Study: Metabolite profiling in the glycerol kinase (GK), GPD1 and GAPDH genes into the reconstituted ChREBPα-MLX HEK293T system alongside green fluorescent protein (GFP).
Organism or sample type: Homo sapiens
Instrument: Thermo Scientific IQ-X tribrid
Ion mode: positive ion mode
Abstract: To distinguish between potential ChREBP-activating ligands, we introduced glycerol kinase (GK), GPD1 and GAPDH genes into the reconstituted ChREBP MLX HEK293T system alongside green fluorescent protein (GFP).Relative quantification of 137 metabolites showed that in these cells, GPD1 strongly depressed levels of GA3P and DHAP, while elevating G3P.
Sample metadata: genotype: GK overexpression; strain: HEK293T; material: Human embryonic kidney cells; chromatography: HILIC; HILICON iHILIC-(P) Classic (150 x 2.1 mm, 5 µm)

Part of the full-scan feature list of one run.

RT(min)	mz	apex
1.54	256.126	6.1e4
1.54	331.176	6.1e4
1.57	194.118	5.6e5
1.57	748.528	5.3e5
1.57	180.102	4.8e5
1.57	583.256	4.3e5
1.57	790.539	4.0e5
1.57	768.553	3.7e5
1.57	740.523	3.4e5
1.57	214.090	3.2e5
1.57	271.118	2.5e5
1.57	253.107	2.3e5
1.57	259.118	2.3e5
1.57	774.544	2.2e5
1.57	318.155	1.7e5
1.57	397.272	1.7e5
1.57	274.129	1.7e5
1.57	153.055	1.6e5
1.57	297.074	1.5e5
1.57	283.117	1.4e5
1.57	270.134	1.2e5
1.57	200.128	1.2e5
1.57	197.081	1.1e5
1.57	339.143	8.8e4
1.57	388.179	8.1e4
1.57	309.074	7.9e4
1.57	165.114	7.2e4
1.57	282.135	7.1e4
1.57	315.144	6.8e4
1.57	355.116	6.6e4
1.57	316.122	6.5e4
1.57	269.101	5.1e4
1.57	337.127	4.7e4
1.59	716.523	6.3e5
1.59	225.112	6.0e5
1.59	171.102	5.6e5
1.59	744.555	5.0e5
1.59	184.061	4.9e5
1.59	585.271	4.1e5
1.59	584.262	3.7e5
